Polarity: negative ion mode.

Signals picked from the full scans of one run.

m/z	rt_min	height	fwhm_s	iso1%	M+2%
176.831	12.85	1.9e1	8	-	-
188.888	12.86	9.2e0	4	-	-
328.764	12.86	9.1e0	3	-	-
164.835	12.87	1.9e1	3	-	-
180.863	12.87	1.8e1	3	-	-
112.984	12.87	1.1e1	9	-	-
208.817	12.87	6.5e0	5	-	-
134.879	12.88	5.5e1	5	-	-
325.185	12.89	1.4e1	3	-	-
140.871	12.90	1.4e1	7	-	-
110.946	12.90	1.2e1	3	-	-
465.342	12.90	1.1e1	4	-	-
159.870	12.90	8.1e0	6	-	-
197.808	12.90	5.9e1	17	-	-
174.831	12.90	5.5e1	4	-	-
117.928	12.90	2.6e1	21	-	-
183.017	12.90	1.1e1	4	-	-
339.201	12.90	8.1e0	4	-	-
137.872	12.90	7.1e0	2	-	-
136.873	12.91	4.6e1	15	-	-
195.809	12.94	4.9e1	5	-	-
134.875	12.95	3.2e1	8	-	-
407.260	12.95	9.1e0	4	-	-
279.169	12.95	1.3e1	4	-	-
161.865	12.95	1.0e1	4	-	-
309.166	12.97	1.3e1	5	-	-
183.015	12.97	1.2e1	7	-	-
137.006	12.98	3.0e1	10	-	-
325.181	12.98	1.8e1	5	-	-
195.812	12.99	4.3e1	6	-	-
141.867	12.99	1.0e1	7	-	-
174.828	13.00	5.4e1	5	-	-
100.933	13.01	2.9e1	6	-	-
112.987	13.01	1.0e1	8	-	-
138.872	13.01	4.1e1	23	-	-
199.808	13.02	3.6e1	10	-	-
118.927	13.02	1.0e1	8	-	-
103.921	13.02	6.1e0	7	-	-
627.662	13.02	6.1e0	4	-	-
100.931	13.03	2.6e1	7	-	-
